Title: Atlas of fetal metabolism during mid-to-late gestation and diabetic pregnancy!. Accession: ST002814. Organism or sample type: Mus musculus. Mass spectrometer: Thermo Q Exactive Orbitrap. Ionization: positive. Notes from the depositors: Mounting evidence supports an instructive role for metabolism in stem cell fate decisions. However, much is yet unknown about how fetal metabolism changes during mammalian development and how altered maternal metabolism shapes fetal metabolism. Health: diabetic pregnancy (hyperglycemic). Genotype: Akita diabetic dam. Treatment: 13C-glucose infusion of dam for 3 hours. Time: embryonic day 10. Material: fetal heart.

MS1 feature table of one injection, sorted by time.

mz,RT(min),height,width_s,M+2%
254.150,0.40,4.0e3,48,-
194.155,0.46,5.3e3,27,-
229.127,0.52,4.3e3,62,-
426.165,0.52,4.0e3,31,-
234.116,0.63,4.8e3,24,-
134.045,0.63,3.9e3,24,-
262.125,0.69,5.1e3,62,-
147.081,0.69,4.5e3,48,-
318.939,0.69,3.7e3,51,-
255.070,0.69,3.6e3,34,-
366.211,0.75,5.3e3,31,-
421.201,0.75,4.7e3,62,-
104.075,0.75,4.1e3,41,-
338.885,0.75,4.0e3,28,-
171.124,0.75,4.0e3,21,-
212.132,0.81,2.9e4,24,-
104.060,0.81,5.3e3,41,-
212.139,0.86,1.4e4,45,-
313.984,0.86,4.3e3,41,-
104.068,0.86,3.8e3,35,-
89.108,0.86,3.8e3,51,-
171.121,0.92,7.4e3,44,-
128.071,0.92,4.9e3,48,-
205.119,0.92,4.0e3,14,-
212.175,0.98,3.2e4,24,-
171.091,0.98,7.0e3,38,-
179.107,0.98,4.6e3,58,-
224.092,0.98,4.0e3,38,-
227.164,0.98,3.9e3,41,-
181.123,0.98,3.8e3,45,-
212.051,1.03,1.5e4,17,-
370.187,1.03,4.1e3,35,-
212.014,1.09,3.4e4,41,-
212.079,1.09,1.1e4,35,-
171.053,1.09,5.6e3,27,-
238.156,1.09,4.7e3,45,-
104.043,1.09,4.6e3,24,-
171.107,1.15,4.9e3,35,-
424.364,1.20,3.8e3,17,-
573.704,1.41,2.8e5,11,-
403.918,1.41,2.5e5,11,-
790.540,1.46,2.8e5,11,-
280.187,1.46,2.7e5,22,-
804.557,1.55,3.0e5,14,-
658.511,1.55,2.9e5,16,-
153.091,1.64,2.8e5,33,-
348.275,1.64,2.7e5,16,-
750.544,1.64,2.7e5,16,-
319.187,1.64,2.6e5,28,-
542.428,1.64,2.5e5,11,-
189.113,1.69,2.9e5,16,-
302.270,1.69,2.7e5,14,-
241.181,1.73,3.0e5,14,-
227.128,1.78,2.9e5,14,-
269.175,1.78,2.4e5,19,-
257.223,1.82,2.9e5,19,-
346.260,1.82,2.6e5,11,-
263.936,1.82,2.5e5,17,-
173.118,1.87,2.5e5,23,-
292.176,1.87,2.3e5,14,-
185.118,1.91,3.0e5,25,-
182.058,1.91,2.9e5,11,-
186.113,1.91,2.8e5,31,-
230.140,2.01,1.9e5,134,-
342.312,2.05,1.6e5,24,-
124.088,2.05,1.5e5,18,-
302.246,2.10,2.9e5,21,-
313.322,2.10,1.8e5,21,-
304.262,2.15,2.9e5,21,-
460.283,2.15,2.9e5,9,-
441.153,2.15,2.8e5,21,-
385.343,2.15,1.7e5,33,-
381.298,2.15,1.5e5,33,-
172.097,2.15,1.4e5,77,-
175.091,2.15,1.3e5,625,-
174.056,2.15,1.2e5,36,-
129.092,2.15,1.1e5,21,-
162.113,2.20,2.9e5,51,-
223.155,2.20,2.1e5,24,-
89.061,2.20,1.2e5,21,-
192.186,2.25,2.8e5,12,-
150.077,2.25,2.7e5,27,-
100.076,2.25,1.6e5,24,-
216.124,2.25,1.3e5,52,-
144.102,2.25,1.2e5,42,-
187.097,2.25,1.1e5,42,-
161.071,2.25,9.9e4,27,-
147.056,2.25,8.4e4,24,-
207.123,2.25,8.0e4,33,-
190.108,2.30,2.9e5,232,-
296.100,2.30,2.0e5,36,-
192.181,2.30,8.9e4,21,-
332.332,2.30,8.3e4,24,-
152.071,2.30,8.3e4,43,-
192.070,2.35,1.4e5,52,-
192.141,2.35,1.3e5,27,-
131.071,2.35,1.2e5,36,-
132.102,2.40,1.3e5,36,-
323.111,2.40,1.2e5,39,-
201.086,2.40,9.1e4,18,-
212.032,2.40,7.0e4,34,-
180.102,2.40,4.2e4,27,-
209.158,2.45,1.5e5,39,-
304.301,2.45,1.1e5,37,-
193.108,2.45,8.0e4,40,-
237.134,2.45,5.8e4,44,-
203.128,2.45,4.3e4,18,-
245.100,2.50,2.2e5,46,-
159.113,2.50,1.4e5,44,-
124.097,2.50,1.2e5,28,-
120.066,2.50,7.4e4,38,-
189.132,2.55,1.1e5,56,-
197.058,2.55,8.8e4,34,-
107.071,2.55,7.8e4,28,-
112.076,2.55,7.3e4,34,-
141.078,2.55,6.0e4,28,-
214.156,2.55,4.6e4,31,-
233.151,2.55,3.8e4,41,-
176.129,2.61,1.3e5,34,-
210.111,2.61,4.2e4,37,-
189.067,2.61,4.1e4,34,-
270.155,2.61,2.9e4,32,-
210.134,2.66,1.7e5,40,-
203.140,2.66,8.6e4,46,-
97.040,2.66,8.1e4,22,-
154.050,2.66,5.5e4,57,-
403.217,2.66,4.8e4,24,-
149.081,2.66,4.3e4,22,-
232.062,2.66,3.1e4,35,-
142.062,2.66,3.1e4,28,-
173.081,2.66,2.8e4,41,-
234.134,2.71,1.1e5,65,-
166.108,2.71,9.5e4,44,-
148.097,2.71,6.7e4,38,-
212.061,2.71,6.3e4,40,-
170.093,2.71,5.9e4,34,-
155.082,2.71,5.5e4,40,-
161.093,2.71,5.0e4,34,-
259.116,2.71,2.9e4,25,-
146.073,2.71,2.4e4,64,-
175.051,2.76,2.8e5,50,-
210.080,2.76,2.6e5,44,-
250.094,2.76,7.6e4,35,-
252.110,2.76,4.6e4,41,-
185.099,2.76,4.4e4,44,-
244.998,2.76,4.1e4,31,-
186.222,2.76,2.9e4,19,-
74.097,2.76,2.3e4,162,-
380.088,2.81,1.9e5,60,-
188.093,2.81,1.5e5,59,-
262.025,2.81,1.1e5,44,-
212.085,2.81,5.7e4,74,-
155.071,2.81,3.9e4,38,-
147.077,2.81,3.4e4,28,-
146.028,2.81,3.2e4,48,-
807.574,2.81,2.1e4,29,-
256.060,2.81,2.1e4,71,-
211.145,2.81,1.9e4,68,-
117.103,2.81,1.6e4,19,-
138.055,2.86,7.7e4,63,-
214.108,2.86,5.6e4,57,-
196.119,2.86,5.6e4,41,-
160.109,2.86,4.3e4,29,-
72.703,2.86,2.6e4,25,-
810.601,2.86,2.3e4,38,-
121.040,2.86,2.1e4,36,-
276.041,2.86,1.9e4,32,-
282.155,2.91,3.6e4,35,-
281.296,2.91,3.0e4,38,-
178.108,2.91,2.2e4,68,-
180.066,2.91,1.7e4,29,-
148.134,2.97,2.4e5,35,-
176.092,2.97,1.2e5,48,-
113.060,2.97,3.8e4,89,-
150.056,2.97,2.7e4,32,-
145.098,2.97,2.6e4,39,-
296.171,2.97,2.5e4,36,-
245.150,2.97,2.4e4,112,-
242.087,2.97,2.1e4,29,-
290.197,2.97,1.9e4,39,-
338.343,2.97,1.9e4,13,-
809.590,2.97,1.8e4,22,-
168.103,3.02,2.1e5,42,-
124.040,3.02,1.9e5,49,-
168.066,3.02,1.4e5,32,-
240.103,3.02,9.0e4,45,-
163.051,3.02,7.2e4,45,-
189.124,3.02,6.5e4,64,-
241.001,3.02,5.6e4,45,-
208.119,3.02,4.1e4,54,-
269.161,3.02,3.5e4,51,-
283.105,3.02,3.4e4,45,-
113.072,3.02,3.1e4,32,-
286.104,3.02,2.9e4,39,-
118.062,3.02,2.5e4,20,-
267.123,3.02,2.4e4,16,-
299.278,3.02,2.0e4,13,-
236.114,3.02,1.9e4,83,-
297.263,3.02,1.6e4,16,-
248.114,3.02,1.6e4,48,-
174.113,3.08,2.4e5,64,-
164.092,3.08,1.4e5,39,-
317.150,3.08,1.3e5,85,-
170.082,3.08,8.4e4,61,-
219.135,3.08,5.6e4,55,-
228.269,3.08,4.5e4,45,-
102.092,3.08,3.9e4,89,-
212.178,3.08,3.3e4,80,-
151.062,3.08,2.6e4,58,-
317.289,3.08,2.2e4,16,-
276.233,3.08,1.8e4,29,-
173.093,3.08,1.6e4,29,-
140.035,3.13,2.3e5,36,-
101.061,3.13,1.0e5,48,-
158.082,3.13,7.2e4,152,-
111.056,3.13,4.2e4,118,-
122.024,3.13,3.5e4,23,-
164.046,3.13,3.1e4,42,-
204.087,3.13,2.6e4,90,-
153.032,3.13,2.1e4,35,-
230.086,3.13,1.8e4,29,-
223.097,3.13,1.6e4,51,-
151.052,3.13,1.4e4,23,-
242.998,3.19,2.1e4,29,-
199.170,3.19,1.8e4,80,-
187.117,3.19,1.8e4,39,-
238.129,3.19,1.7e4,42,-
219.019,3.24,2.5e5,45,32
271.275,3.24,9.6e4,55,-
206.082,3.24,5.0e4,36,-
238.094,3.24,3.9e4,39,-
208.065,3.24,2.3e4,93,-
245.113,3.24,2.3e4,45,-
245.060,3.24,2.1e4,61,-
378.072,3.24,1.9e4,42,-
172.043,3.24,1.8e4,29,-
190.050,3.29,6.9e4,98,-
236.046,3.29,5.3e4,45,-
253.265,3.29,1.8e4,32,-
754.395,3.29,1.8e4,26,-
154.062,3.29,1.8e4,48,-
152.129,3.29,1.6e4,36,-
238.043,3.29,1.6e4,29,-
230.176,3.29,1.4e4,29,-
325.144,3.29,1.3e4,45,-
271.115,3.34,1.0e5,42,-
269.102,3.34,6.3e4,46,-
203.103,3.34,4.1e4,51,-
372.079,3.34,3.7e4,39,-
268.093,3.34,2.5e4,19,-
113.035,3.34,2.2e4,45,-
203.111,3.34,2.0e4,45,-
479.193,3.40,1.4e5,48,-
234.151,3.40,3.7e4,54,-
268.090,3.40,3.0e4,26,-
225.124,3.40,3.0e4,89,-
220.073,3.40,2.6e4,26,-
236.092,3.40,1.4e4,22,-
446.196,3.40,1.2e4,39,-
220.110,3.45,5.7e4,36,-
272.118,3.45,4.0e4,42,-
118.051,3.45,2.5e4,23,-
115.124,3.45,2.1e4,83,-
223.109,3.45,1.8e4,48,-
203.092,3.45,1.7e4,45,-
166.050,3.45,1.5e4,22,-
254.103,3.45,1.5e4,29,-
200.165,3.51,1.3e5,35,-
139.051,3.51,1.3e5,86,-
97.040,3.51,7.2e4,36,-
261.029,3.51,4.5e4,58,-
273.121,3.51,4.3e4,48,-
156.030,3.51,3.5e4,35,-
162.067,3.51,3.3e4,52,-
212.132,3.51,2.9e4,32,-
220.163,3.51,2.8e4,26,-
268.057,3.51,2.3e4,32,-
391.962,3.51,2.2e4,48,-
268.120,3.51,2.2e4,36,-
220.096,3.51,2.1e4,39,-
268.156,3.51,2.0e4,26,-
434.040,3.51,2.0e4,77,-
268.117,3.51,2.0e4,32,-
212.117,3.51,1.8e4,22,-
212.055,3.51,1.7e4,23,-
257.114,3.51,1.4e4,19,-
233.114,3.51,1.2e4,26,-
276.181,3.56,1.1e5,86,-
323.182,3.56,9.7e4,52,-
258.075,3.56,6.4e4,55,-
114.055,3.56,4.5e4,32,-
461.212,3.56,3.0e4,39,-
260.161,3.56,3.0e4,49,-
136.056,3.56,2.9e4,26,-
217.083,3.56,2.4e4,57,-
390.225,3.56,2.0e4,48,-
99.056,3.56,1.8e4,61,-
268.150,3.56,1.7e4,29,-
264.083,3.56,1.7e4,23,-
416.029,3.56,1.7e4,51,-
332.187,3.56,1.7e4,93,-
88.022,3.56,1.7e4,26,-
265.177,3.56,1.6e4,16,-
148.043,3.56,1.5e4,39,-
181.061,3.56,1.3e4,16,-
151.087,3.56,1.2e4,42,-
258.109,3.62,7.3e4,42,-
184.097,3.62,6.5e4,61,-
324.093,3.62,4.4e4,45,-
261.122,3.62,3.9e4,159,-
464.208,3.62,3.8e4,71,-
250.129,3.62,3.2e4,51,-
453.189,3.62,3.2e4,61,-
221.116,3.62,3.2e4,54,-
220.133,3.62,2.7e4,32,-
213.053,3.62,2.5e4,29,-
136.084,3.62,2.3e4,26,-
346.074,3.62,1.8e4,26,-
141.030,3.62,1.7e4,57,-
354.286,3.62,1.6e4,90,-
231.144,3.62,1.6e4,57,-
355.173,3.67,7.1e4,23,-
220.083,3.67,6.8e4,29,-
246.115,3.67,5.8e4,52,-
212.062,3.67,5.4e4,42,-
127.016,3.67,5.1e4,35,-
156.041,3.67,4.9e4,29,-
191.049,3.67,3.9e4,39,-
220.128,3.67,3.6e4,42,-
220.206,3.67,3.5e4,42,-
180.087,3.67,3.4e4,39,-
147.076,3.67,3.2e4,38,-
293.260,3.67,3.1e4,42,-
245.096,3.67,2.1e4,38,-
218.046,3.67,1.9e4,16,-
98.024,3.67,1.6e4,29,-
135.076,3.67,1.5e4,29,-
135.067,3.67,1.4e4,42,-
288.254,3.67,1.2e4,20,-
196.065,3.72,1.3e5,36,-
137.059,3.72,1.3e5,32,-
167.046,3.72,5.2e4,35,-
347.150,3.72,5.0e4,32,-
220.130,3.72,5.0e4,42,-
136.068,3.72,4.6e4,32,-
171.077,3.72,3.9e4,54,-
182.057,3.72,3.5e4,42,-
178.054,3.72,2.9e4,38,-
101.072,3.72,2.9e4,240,-
186.077,3.72,2.8e4,48,-
136.067,3.72,2.4e4,29,-
165.087,3.72,2.3e4,46,-
140.046,3.72,2.0e4,38,-
277.185,3.72,1.9e4,48,-
278.212,3.72,1.5e4,22,-
144.066,3.78,2.4e5,54,-
200.238,3.78,9.0e4,35,-
182.103,3.78,6.0e4,57,-
179.092,3.78,5.5e4,48,-
90.056,3.78,4.6e4,51,-
115.087,3.78,3.9e4,19,-
255.145,3.78,2.9e4,48,-
173.093,3.78,1.8e4,48,-
256.149,3.78,1.5e4,19,-
271.094,3.78,1.5e4,23,-
227.103,3.78,1.5e4,61,-
396.917,3.78,1.4e4,36,-
323.096,3.78,1.2e4,29,-
259.130,3.78,1.2e4,26,-
215.140,3.83,1.9e5,29,-
166.073,3.83,1.3e5,29,-
220.155,3.83,5.8e4,23,-
212.106,3.83,5.6e4,32,-
136.079,3.83,5.2e4,32,-
146.118,3.83,5.2e4,42,-
168.033,3.83,3.4e4,29,-
115.064,3.83,3.2e4,35,-
328.140,3.83,3.1e4,57,-
136.050,3.83,3.0e4,77,-
234.171,3.83,2.6e4,57,-
175.108,3.83,2.5e4,80,-
253.094,3.83,2.3e4,32,-
154.073,3.83,1.1e4,22,-
199.157,3.89,1.3e5,26,-
325.155,3.89,4.7e4,32,-
114.080,3.89,2.9e4,26,-
114.035,3.89,2.3e4,29,-
194.103,3.89,2.2e4,83,-
156.066,3.89,2.0e4,99,-
258.156,3.89,1.8e4,41,-
220.075,3.89,1.7e4,35,-
152.057,3.89,1.6e4,32,-
114.056,3.94,1.4e5,19,-
302.139,3.94,1.0e5,61,-
148.134,3.94,8.8e4,19,-
185.058,3.94,8.0e4,41,-
212.064,3.94,6.7e4,25,-
155.046,3.94,6.3e4,48,-
257.150,3.94,4.5e4,215,-
192.070,3.94,4.4e4,29,-
